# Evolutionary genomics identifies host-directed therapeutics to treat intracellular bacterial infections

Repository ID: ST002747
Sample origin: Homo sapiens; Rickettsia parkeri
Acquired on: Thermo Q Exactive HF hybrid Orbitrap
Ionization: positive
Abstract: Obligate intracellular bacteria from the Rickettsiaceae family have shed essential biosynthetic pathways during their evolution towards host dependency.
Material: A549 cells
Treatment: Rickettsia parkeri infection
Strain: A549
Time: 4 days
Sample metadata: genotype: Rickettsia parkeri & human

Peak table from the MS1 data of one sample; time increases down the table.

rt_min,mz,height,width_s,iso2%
1.54,343.2411,3.2e5,6,-
1.55,213.9827,2.3e6,14,-
1.55,170.9610,7.1e5,14,-
1.55,181.0143,6.7e5,9,-
1.55,93.0447,2.6e5,6,-
1.55,205.0169,2.5e5,9,-
1.56,316.8910,6.4e5,3,-
1.56,300.8970,4.7e5,12,-
1.56,149.0233,3.2e5,4,-
1.56,201.9910,2.8e5,6,-
1.56,182.9397,2.6e5,5,-
1.56,100.5100,3.5e5,4,-
1.57,180.1593,3.8e5,13,-
1.57,199.1805,2.9e5,3,-
1.58,308.8577,8.6e5,14,-
1.58,215.9796,7.5e5,9,-
1.58,174.9569,6.3e5,17,-
1.58,158.1539,4.5e5,17,-
1.58,224.2007,3.0e5,13,-
1.58,183.0310,2.5e5,4,-
1.58,110.5218,1.5e6,8,-
1.58,328.8921,3.7e5,7,-
1.58,187.9847,3.4e5,5,-
1.59,95.0855,2.7e5,5,-
1.60,413.7612,2.9e5,4,-
1.60,114.0661,2.5e5,3,-
1.60,295.8706,4.0e5,6,-
1.60,77.9989,3.4e5,11,-
1.61,222.0166,2.6e5,3,-
1.62,157.9738,3.7e5,6,-
1.62,209.9458,2.9e5,3,-
1.62,338.3415,4.1e5,4,-
1.62,354.7686,3.9e5,3,-
1.64,129.7425,8.9e5,4,-
1.65,310.8551,6.3e5,14,-
1.65,141.0656,3.2e5,6,-
1.66,235.0911,6.2e5,12,-
1.66,116.0819,5.1e5,8,-
1.66,333.0200,4.6e5,10,-
1.66,235.1803,4.1e5,14,-
1.66,224.9883,4.0e5,5,-
1.66,228.1960,3.4e5,3,-
1.66,296.1351,8.2e5,5,-
1.66,152.9949,4.6e5,6,-
1.66,162.0761,4.2e5,13,-
1.67,328.0412,7.1e5,11,-
1.67,322.9912,4.4e5,7,-
1.68,99.0137,8.2e5,4,-
1.69,216.0951,4.0e5,6,-
1.70,295.2873,1.1e6,6,-
1.70,192.1382,3.9e5,14,-
1.71,140.0537,5.2e5,20,-
1.72,289.8833,5.0e5,11,-
1.72,87.0553,4.9e5,5,-
1.72,196.1261,1.3e6,4,-
1.72,130.5771,1.1e6,4,-
1.72,129.7429,1.1e6,2,-
1.72,128.9507,9.3e5,36,-
1.72,147.9836,6.3e5,32,-
1.72,404.8159,5.4e5,3,-
1.72,211.1329,5.3e5,12,-
1.72,103.1311,4.7e5,12,-
1.72,258.8864,3.2e5,4,-
1.73,183.9816,3.5e5,6,-
1.74,99.0136,6.7e5,9,-
1.74,325.3213,3.7e5,7,-
1.74,301.9129,6.4e5,17,-
1.74,337.8744,3.4e5,6,-
1.75,276.8966,5.5e5,2,-
1.76,239.1488,1.2e6,7,-
1.76,335.8766,9.1e5,16,-
1.76,73.0889,5.4e5,6,-
1.76,215.0876,5.0e5,13,-
1.76,133.0760,4.7e5,11,-
1.76,181.9926,3.9e5,3,-
1.76,100.9323,2.8e5,2,-
1.76,197.9799,1.6e6,34,-
1.76,72.0810,9.7e5,2,-
1.77,343.2410,4.5e5,5,-
1.78,256.1755,9.7e5,7,-
1.78,323.3097,8.9e5,6,-
1.78,86.0966,7.4e5,16,-
1.78,64.0159,4.0e5,5,-
1.78,316.9026,1.4e6,33,-
1.78,233.1120,5.2e5,19,-
1.79,258.8863,3.0e5,15,-
1.80,302.6533,3.8e5,3,-
1.80,109.5216,2.8e5,15,-
1.80,199.9701,2.3e5,4,-
1.80,73.0890,5.4e5,2,-
1.81,130.1714,1.9e6,3,-
1.81,176.9593,5.9e5,33,-
1.81,297.9172,5.2e5,11,-
1.81,95.9735,3.1e5,4,-
1.82,300.2016,6.9e5,9,-
1.82,118.0863,4.1e5,21,-
1.82,98.9617,3.0e5,6,-
1.83,110.5218,1.2e6,6,-
1.83,275.8763,3.3e5,6,-
1.83,114.1277,2.5e5,71,-
1.83,158.9488,1.9e6,34,-
1.83,158.1539,5.4e5,4,-
1.83,95.0855,3.2e5,7,-
1.83,184.9330,2.5e5,7,-
1.84,216.0951,4.9e5,3,-
1.84,129.7429,3.5e5,2,-
1.84,100.5100,2.3e5,9,-
1.85,122.0965,1.0e6,8,-
1.85,130.1299,6.6e5,2,-
1.85,182.9752,4.2e5,5,-
1.85,329.9179,3.7e5,13,-
1.85,72.0445,2.7e5,4,-
1.86,362.8956,4.4e5,28,-
1.86,228.0075,3.6e5,17,-
1.86,198.1764,3.3e5,198,-
1.86,185.9832,3.2e5,12,-
1.86,152.9949,2.4e5,7,-
1.86,130.1545,2.0e6,2,-
1.86,198.9784,6.4e5,26,-
1.86,344.2279,5.0e5,6,-
1.86,181.1051,3.8e5,5,-
1.86,182.9620,2.8e5,8,-
1.86,195.0091,2.7e5,10,-
1.86,180.0218,2.5e5,2,-
1.86,242.0051,2.5e5,3,-
1.86,153.9825,2.3e5,21,-
1.87,136.0617,1.1e6,7,-
1.87,116.0819,5.1e5,45,-
1.87,181.0145,3.8e5,8,-
1.87,224.2006,3.0e5,197,-
1.87,196.1589,2.9e5,2,-
1.87,111.9684,2.6e5,16,-
1.87,244.9977,2.5e5,2,-
1.87,320.8842,2.5e5,13,-
1.87,112.9561,2.5e5,4,-
1.87,133.9270,2.5e5,19,-
1.87,125.1073,2.5e5,21,-
1.88,183.1936,3.8e5,9,-
1.88,415.0114,3.4e5,7,-
1.88,125.9723,2.4e5,14,-
1.89,214.0993,4.5e5,7,-
1.89,145.9545,4.4e5,23,-
1.89,99.0137,2.8e5,2,-
1.89,77.0391,2.8e5,5,-
1.90,398.0215,3.1e5,7,-
1.91,120.0808,6.4e5,6,-
1.91,150.0550,1.5e6,24,-
1.91,203.9711,1.4e6,34,-
1.91,136.0618,1.4e6,7,-
1.91,83.0604,1.2e6,3,-
1.91,140.9958,1.0e6,42,-
1.91,128.1433,4.7e5,11,-
1.91,404.8161,2.6e5,8,-
1.92,129.1387,4.3e5,7,-
1.92,182.9759,4.1e5,7,-
1.92,388.2541,2.8e5,7,-
1.93,99.0138,3.4e5,15,-
1.94,182.1904,2.8e6,12,-
1.94,100.0757,2.7e6,25,-
1.94,192.1381,3.7e5,259,-
1.94,130.0863,2.3e5,5,-
1.95,214.1013,4.7e5,12,-
1.96,182.9949,3.2e5,9,-
1.97,242.0110,4.6e5,6,-
1.97,97.5144,3.3e5,19,-
1.99,160.0968,3.8e5,7,-
1.99,196.1796,2.7e5,12,-
1.99,77.0391,2.5e5,4,-
2.02,110.5219,5.9e5,2,-
2.02,182.9777,3.7e5,3,-
2.04,116.1070,2.8e5,66,-
2.04,136.0216,3.1e5,32,-
2.04,87.0553,2.3e5,7,-
2.04,205.9686,2.3e5,23,-
2.06,114.0914,1.1e6,3,-
2.06,110.5218,6.7e5,2,-
2.06,182.9755,3.1e5,16,-
2.06,182.9941,2.9e5,4,-
2.06,196.1794,2.4e5,12,-
2.08,83.0604,1.4e6,9,-
2.08,214.0800,5.6e5,14,-
2.09,182.9938,2.8e5,11,-
2.10,111.0202,1.3e6,29,-
2.10,199.9712,2.6e5,3,-
2.11,182.9816,6.4e5,3,-
2.12,146.0812,4.3e5,9,-
2.12,196.1611,2.3e5,5,-
2.13,86.0600,4.8e5,9,-
2.13,246.2427,3.9e5,14,-
2.13,214.0994,4.3e5,7,-
2.15,100.0757,2.7e6,5,-
2.15,80.0495,1.5e6,11,-
2.15,114.0914,1.1e6,12,-
2.15,110.5218,6.2e5,7,-
2.15,144.9861,3.0e5,3,-
2.16,89.5068,8.1e5,16,-
2.16,99.0137,2.5e5,5,-
2.17,77.0390,3.3e5,4,-
2.17,84.0808,8.7e5,31,-
2.17,216.0947,3.5e5,17,-
